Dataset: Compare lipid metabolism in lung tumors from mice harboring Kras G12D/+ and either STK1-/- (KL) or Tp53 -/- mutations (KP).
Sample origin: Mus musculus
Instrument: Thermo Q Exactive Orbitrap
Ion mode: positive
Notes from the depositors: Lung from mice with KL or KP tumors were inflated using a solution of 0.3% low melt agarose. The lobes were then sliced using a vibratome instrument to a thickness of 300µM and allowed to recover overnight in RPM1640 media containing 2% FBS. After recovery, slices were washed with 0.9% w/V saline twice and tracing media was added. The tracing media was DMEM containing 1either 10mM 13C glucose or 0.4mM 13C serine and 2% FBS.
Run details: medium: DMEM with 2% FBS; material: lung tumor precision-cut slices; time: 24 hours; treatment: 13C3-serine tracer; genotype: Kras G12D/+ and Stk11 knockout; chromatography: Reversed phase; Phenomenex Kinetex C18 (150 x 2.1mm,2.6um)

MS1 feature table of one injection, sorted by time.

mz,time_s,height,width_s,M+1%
1615.240,754,6.8e5,2,92
851.771,754,3.9e6,15,-
1464.173,754,2.7e6,6,76
778.625,754,2.5e6,7,-
970.719,754,2.4e6,6,-
758.605,754,9.0e5,7,-
828.641,754,8.4e5,6,-
780.553,754,7.1e5,7,-
803.578,754,6.3e5,7,-
713.514,754,4.7e5,3,-
597.488,755,8.1e5,6,-
855.785,755,4.8e5,7,-
561.524,755,2.1e6,5,42
1514.191,755,1.8e6,5,59
1468.128,755,8.3e5,3,-
933.849,755,7.1e5,10,-
716.596,755,5.1e5,4,-
662.616,755,5.0e5,4,-
1446.085,755,4.7e5,4,-
755.567,756,4.5e6,4,13
774.541,756,4.0e6,5,-
575.540,756,4.0e6,4,36
1454.095,756,3.2e6,4,96
1472.142,756,1.6e6,5,77
802.574,756,1.5e6,5,-
1404.080,756,1.5e6,5,93
1467.192,756,1.4e6,6,54
615.498,756,1.3e6,5,43
1436.104,756,1.1e6,6,81
816.588,756,8.7e5,7,56
661.613,756,7.0e5,5,-
960.837,756,6.2e5,5,-
788.543,756,5.4e5,14,-
612.543,756,4.7e5,3,-
812.544,756,1.2e6,9,62
591.498,756,1.1e6,14,-
1520.106,756,9.9e5,5,125
1313.867,756,8.5e5,5,-
554.551,756,7.8e5,7,-
857.791,756,6.9e5,11,-
1471.133,756,6.6e5,9,-
540.503,757,4.6e6,4,37
1504.111,757,2.1e6,4,90
808.775,757,1.0e6,18,-
1562.153,757,9.5e5,5,-
893.827,757,8.7e5,22,-
847.640,757,7.6e5,9,-
1540.207,757,7.3e5,11,101
748.640,757,5.8e5,3,-
982.862,757,5.7e5,9,-
808.739,757,5.4e5,12,-
756.634,757,2.7e6,8,59
1466.186,757,1.7e6,6,-
689.514,757,1.4e6,5,38
773.699,757,1.2e6,21,-
912.648,757,9.0e5,8,-
1497.149,757,8.1e5,5,-
1448.141,757,7.1e5,6,120
1490.190,757,5.9e5,4,137
926.729,757,5.6e5,3,-
891.820,757,5.4e5,20,-
573.487,758,3.4e6,6,59
950.799,758,1.4e6,11,-
607.391,758,1.2e6,5,-
808.621,758,9.7e5,9,-
535.472,758,9.1e5,9,-
811.749,758,5.8e5,13,-
848.616,758,3.4e6,6,56
1528.111,758,1.7e6,9,-
1564.164,758,1.2e6,9,80
1325.902,758,1.0e6,3,119
1499.164,758,1.0e6,8,51
1492.204,758,9.2e5,4,104
1590.178,758,8.3e5,5,-
510.524,758,5.6e5,4,-
1314.870,758,5.3e5,4,-
723.510,759,1.1e6,5,-
1457.111,759,9.4e5,8,-
1542.219,759,9.4e5,5,91
570.509,759,8.7e5,10,-
1175.815,759,6.1e5,4,-
1545.108,759,5.8e5,6,-
913.650,759,5.3e5,3,-
798.540,759,3.4e6,5,49
779.566,759,2.9e6,3,-
685.435,759,2.6e6,5,39
722.501,759,1.2e6,4,-
1478.094,759,1.1e6,5,72
598.540,759,1.0e6,15,-
1546.118,759,9.6e5,5,96
629.550,759,7.6e5,6,-
1624.224,759,7.3e5,8,98
886.767,759,6.0e5,13,-
1586.220,759,5.8e5,7,-
1524.130,759,5.0e5,3,-
835.668,760,3.5e6,7,67
1588.168,760,1.5e6,4,68
1552.111,760,1.3e6,4,95
814.692,760,1.0e6,14,-
1108.772,760,1.0e6,5,89
1608.228,760,9.2e5,6,113
644.524,760,8.3e5,3,-
608.394,760,7.9e5,4,-
1542.961,760,6.7e5,5,91
563.539,760,6.0e5,7,-
613.555,760,6.0e5,4,-
894.830,760,5.0e5,17,-
1340.886,760,8.9e5,5,-
771.984,760,8.0e5,3,-
572.488,760,7.0e5,5,-
1606.214,760,5.1e5,7,-
662.593,760,5.1e5,2,-
566.550,761,4.9e6,6,39
524.540,761,1.9e6,4,40
1529.114,761,1.5e6,9,98
936.750,761,9.5e5,10,-
781.619,761,8.0e5,5,-
736.611,761,6.8e5,13,-
628.538,761,4.8e5,8,-
1587.224,761,4.7e5,6,-
838.558,761,4.7e5,3,-
1558.213,761,4.3e6,6,69
1508.199,761,3.5e6,4,70
1538.152,761,2.8e6,5,97
1573.195,761,1.4e6,4,-
836.543,761,1.2e6,47,-
1548.188,761,1.2e6,9,87
890.817,761,1.0e6,16,-
964.781,761,9.0e5,6,-
1554.121,761,7.3e5,6,-
1464.136,761,6.3e5,4,-
1596.193,761,5.0e5,4,97
817.591,761,5.0e5,7,-
1574.209,762,3.5e6,4,77
703.574,762,3.2e6,2,-
665.513,762,2.3e6,5,47
1134.787,762,2.0e6,6,56
1495.150,762,1.2e6,3,-
935.823,762,9.3e5,18,-
1544.164,762,8.3e5,4,87
951.802,762,7.3e5,12,-
839.554,762,6.9e5,14,-
687.495,762,6.7e5,5,-
1537.140,762,6.2e5,11,-
1470.133,762,5.2e5,4,-
577.519,762,5.0e5,8,-
1544.106,762,5.0e5,12,-
1570.174,762,4.7e5,6,-
1607.219,762,4.7e5,9,-
1496.163,762,3.2e6,6,101
1482.182,762,2.6e6,6,81
1599.212,762,8.6e5,5,-
809.778,762,5.6e5,17,-
1466.148,762,5.5e5,3,-
841.577,762,5.0e5,16,-
1556.200,763,2.6e6,7,97
1582.216,763,1.6e6,7,76
1517.166,763,1.5e6,8,-
1531.129,763,1.3e6,8,-
647.503,763,7.4e5,6,-
692.522,763,4.8e5,4,-
802.574,764,2.6e6,6,-
788.662,764,1.5e6,5,-
611.540,764,1.1e6,7,-
876.668,764,7.2e5,5,-
937.753,764,6.5e5,10,-
697.654,764,4.8e5,6,-
1504.111,764,3.1e6,4,96
775.544,764,2.1e6,8,-
815.696,764,7.0e5,13,-
688.632,764,6.8e5,4,-
1490.151,764,6.7e5,8,-
793.703,764,6.5e5,5,-
844.621,764,6.3e5,4,-
1536.135,764,5.9e5,11,-
888.707,764,5.5e5,13,-
579.534,764,5.0e5,5,-
1535.218,764,4.8e5,6,-
716.594,764,4.7e5,3,-
800.556,765,2.2e6,9,43
730.564,765,1.7e6,8,-
551.503,765,9.4e5,20,-
1518.171,765,9.0e5,7,-
1547.243,765,6.7e5,13,65
775.681,765,5.1e5,4,-
803.577,765,1.2e6,6,-
1532.138,765,7.2e5,7,-
660.614,765,5.4e5,8,-
1563.216,765,5.1e5,3,-
863.825,765,4.7e5,32,-
687.628,766,8.9e5,7,-
1491.156,766,6.8e5,7,-
782.650,766,5.2e5,8,-
541.482,766,4.0e6,5,39
641.514,766,3.2e6,5,43
1600.223,766,1.7e6,8,118
623.503,766,1.4e6,5,-
696.650,766,8.8e5,8,-
791.613,766,7.8e5,3,-
620.524,766,5.6e5,4,-
563.464,767,3.5e6,4,41
774.627,767,1.6e6,10,-
596.525,767,1.0e6,7,-
663.495,767,9.2e5,5,-
979.851,767,8.8e5,7,-
598.604,767,6.6e5,3,-
1591.187,767,5.3e5,5,-
852.801,767,4.9e6,18,63
780.589,767,3.4e6,2,63
885.764,767,1.1e6,9,-
862.822,767,9.5e5,14,-
929.739,767,6.0e5,6,-
561.487,767,5.9e5,5,-
690.543,767,5.3e5,18,-
733.593,768,2.8e6,14,-
910.822,768,2.6e6,18,-
888.647,768,1.5e6,15,-
1498.120,768,1.1e6,5,-
1021.805,768,7.3e5,4,55
639.495,768,6.6e5,3,-
583.529,768,6.1e5,5,-
861.806,768,5.0e5,3,-
772.696,768,2.0e6,38,-
1541.170,768,1.6e6,10,75
850.630,768,1.4e6,8,57
846.636,768,1.3e6,5,55
807.634,768,1.3e6,6,55
702.320,768,7.5e5,4,-
882.754,768,6.2e5,14,-
1508.160,768,6.2e5,3,-
601.509,768,5.1e5,3,-
1550.209,769,4.8e6,6,104
782.596,769,5.8e5,5,-
613.555,769,5.8e5,4,-
708.556,769,3.5e6,8,53
605.550,769,2.9e6,7,46
617.513,769,2.6e6,5,41
1534.176,769,2.3e6,5,112
1584.230,769,1.4e6,8,98
515.412,769,9.7e5,4,40
1499.125,769,9.4e5,4,132
532.439,769,8.3e5,4,-
551.550,769,4.9e5,5,-
730.575,770,2.8e6,6,44
1492.129,770,1.2e6,5,99
1566.183,770,1.2e6,4,89
770.558,770,1.1e6,8,-
1599.213,770,9.0e5,7,-
605.527,770,5.9e5,8,-
735.607,770,1.5e6,4,-
1524.135,770,9.0e5,5,100
592.566,770,7.5e5,7,-
1561.234,770,6.7e5,5,-
1110.787,770,5.2e5,5,-
1520.162,770,5.2e5,3,95
808.666,771,5.3e6,6,55
819.569,771,9.2e5,6,-
846.599,771,8.7e5,6,54
593.569,771,5.0e5,3,-
710.562,771,5.0e5,8,-
1522.176,771,2.0e6,6,90
1584.189,771,1.7e6,4,99
1557.231,771,1.6e6,5,-
826.572,771,1.1e6,6,40
574.555,771,7.8e5,6,59
1542.146,771,7.3e5,4,133
758.605,771,6.5e5,9,-
1547.179,771,5.9e5,4,-
1596.313,771,5.0e5,3,-
1626.240,772,4.4e6,5,77
766.610,772,2.3e6,7,43
1573.262,772,2.0e6,6,75
655.566,772,1.3e6,4,38
1589.235,772,1.0e6,3,68
816.683,772,6.4e5,7,-
1563.221,772,5.9e5,6,-
1607.243,772,1.6e6,5,105
818.566,772,1.5e6,6,-
759.714,772,1.3e6,12,-
810.672,772,1.2e6,5,-
791.658,772,6.6e5,6,-
1649.293,773,2.6e6,5,70
716.559,773,1.5e6,9,58
1622.330,773,5.4e6,5,105
860.613,773,2.0e6,13,50
849.623,773,1.1e6,7,-
1545.231,773,9.6e5,6,87
1564.223,773,5.6e5,9,133
805.680,773,5.5e5,6,-
589.418,774,5.5e5,6,-
1356.908,774,8.2e5,7,90
946.718,775,3.1e6,6,61
538.519,775,1.3e6,6,43
650.608,775,1.0e6,2,-
1362.868,775,6.4e5,9,-
567.498,776,4.4e6,7,47
590.483,776,1.6e6,6,-
618.566,776,6.2e5,3,-
570.573,776,4.7e6,5,31
1023.811,776,1.3e6,20,-
1136.803,776,9.6e5,6,87
774.637,776,7.4e5,5,-
605.454,776,6.0e5,5,-
1339.882,777,4.2e6,9,90
938.663,777,1.4e6,6,60
820.584,777,1.1e6,5,46
1020.801,777,9.1e5,21,-
764.661,777,7.8e5,6,-
589.480,777,4.0e6,6,-
864.707,777,3.7e6,14,-
954.723,777,1.3e6,5,89
790.576,777,1.2e6,7,-
601.575,777,1.2e6,6,-
979.851,777,1.1e6,25,-
853.676,777,5.4e5,4,-
587.534,777,5.1e5,6,-
648.629,777,5.1e5,3,-
622.540,777,4.7e5,6,-
862.632,778,3.7e6,6,59
618.581,778,2.0e6,5,47
600.571,778,1.3e6,6,-
808.586,778,1.2e6,13,-
828.691,778,1.1e6,6,61
927.795,778,9.7e5,14,-
994.718,778,9.5e5,7,-
630.618,778,6.4e5,5,51
756.701,778,5.5e5,5,-
743.577,778,4.7e5,9,-
826.632,778,1.6e6,6,50
703.574,778,1.5e6,5,-
1024.814,778,9.6e5,20,45
1361.865,778,6.9e5,7,-
612.592,778,6.8e5,8,-
521.512,778,5.5e5,12,-
666.639,779,6.2e5,7,-
700.562,779,5.0e5,5,-
812.617,780,2.2e6,6,-
929.738,780,2.0e6,13,37
872.616,780,8.5e5,6,60
800.557,780,5.1e5,4,-
772.585,780,4.6e6,9,54
914.664,780,3.1e6,6,64
865.710,780,2.5e6,9,31
799.641,780,1.8e6,9,31
872.761,780,1.6e6,7,-
718.596,780,1.5e6,6,58
944.709,780,1.4e6,12,62
817.640,780,1.4e6,7,-
679.469,780,1.1e6,6,49
760.621,780,1.0e6,9,-
978.750,780,9.4e5,13,63
982.866,780,8.8e5,20,-
562.555,780,7.4e5,4,-
723.553,780,6.5e5,7,43
810.655,780,6.2e5,14,-
962.792,780,5.2e5,14,-
928.832,781,4.1e6,26,65
941.699,781,1.5e6,13,58
640.602,781,1.2e6,10,50
621.485,781,1.0e6,6,39
846.600,781,1.0e6,7,78
752.675,781,6.0e5,22,-
965.802,781,5.8e5,13,56
963.795,781,5.1e5,10,-
888.647,781,2.4e6,6,57
911.825,781,1.6e6,17,-
871.757,782,4.0e6,15,-
978.848,782,1.3e6,43,-
531.462,782,1.0e6,25,-
988.739,782,7.2e5,6,-
953.790,782,6.0e5,7,67
580.566,782,5.1e5,4,-
802.677,782,8.6e5,8,-
839.553,783,6.6e5,41,-
754.536,783,4.9e5,13,-
925.725,783,4.0e6,14,66
928.735,783,3.5e6,13,-
812.543,783,1.6e6,23,-
981.865,783,1.5e6,25,-
849.656,783,1.3e6,8,-
975.741,783,1.1e6,13,64
776.616,784,3.9e6,8,55
804.590,784,2.4e6,18,41
655.470,784,1.8e6,5,43
821.650,784,1.2e6,10,37
770.650,784,8.6e5,8,-
878.684,784,7.2e5,5,-
929.800,784,5.7e5,11,-
838.559,784,5.2e5,21,-
892.669,784,5.0e5,6,-
844.584,784,4.8e5,7,-
644.533,784,4.7e5,5,-
704.559,784,4.0e6,6,42
756.552,784,1.5e6,22,-
756.591,784,1.2e6,5,48
878.719,784,5.8e5,12,-
626.523,784,4.9e5,4,-
780.553,784,4.8e5,12,-
791.695,785,4.1e6,14,27
848.652,785,2.3e6,10,-
